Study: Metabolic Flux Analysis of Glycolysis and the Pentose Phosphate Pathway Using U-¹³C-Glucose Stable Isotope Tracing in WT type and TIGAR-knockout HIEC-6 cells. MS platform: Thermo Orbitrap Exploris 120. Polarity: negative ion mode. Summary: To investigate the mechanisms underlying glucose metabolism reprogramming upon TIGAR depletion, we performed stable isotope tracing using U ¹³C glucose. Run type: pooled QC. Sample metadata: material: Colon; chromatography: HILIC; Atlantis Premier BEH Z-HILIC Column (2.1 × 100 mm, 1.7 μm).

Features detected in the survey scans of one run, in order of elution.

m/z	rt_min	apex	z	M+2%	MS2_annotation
664.4350	0.42	4.8e5	1	-
734.4613	0.42	2.7e5	-	-
714.5065	0.42	2.3e5	1	-
708.4446	0.43	3.6e5	1	-
761.5803	0.45	1.2e6	1	13
654.3406	0.45	1.9e5	1	-	C33H53NO10P-
759.5649	0.46	9.5e5	1	-	C41H80N2O8P-
630.3408	0.46	6.3e5	1	14
733.5495	0.46	5.9e5	1	17	C39H78N2O8P-
608.3568	0.46	2.9e5	1	-	C29H55NO10P-
556.3032	0.49	2.8e5	1	-
554.2884	0.50	1.5e6	1	-
552.2727	0.51	3.1e6	1	-
414.2129	0.51	5.3e5	1	-	C20H32NO8-
472.2184	0.51	2.3e5	-	-
528.2727	0.51	5.9e6	1	5	C26H43NO8P-
810.5285	0.51	1.8e5	1	-
506.2885	0.52	7.1e5	1	-
629.3649	0.52	3.0e5	1	-
836.5425	0.52	2.8e5	1	-
610.2752	0.52	2.6e5	-	-
832.5107	0.52	1.8e5	-	-
834.5274	0.53	5.6e5	1	-	PS 40:6, C46H78NO10P [M-H]-
558.3346	0.53	2.7e5	1	40
861.5491	0.53	2.4e5	-	-
907.5329	0.53	2.3e5	1	-
538.3528	0.53	1.8e5	1	-
883.5326	0.54	2.0e6	1	-	PI 38:5, C47H81O13P [M-H]-
526.2571	0.54	1.1e6	1	-
664.3801	0.54	4.2e5	1	-
857.5162	0.54	2.8e5	1	-
640.2915	0.54	2.8e5	1	-
881.5173	0.54	2.4e5	1	-
608.3923	0.54	2.3e5	1	-
596.3930	0.54	2.0e5	-	-
557.2867	0.54	1.7e5	-	-
582.3770	0.54	1.1e7	1	6	C28H57NO9P-
580.3614	0.54	8.8e6	1	-	C28H55NO9P-
885.5477	0.54	2.3e6	1	18
508.3404	0.54	1.8e6	1	5
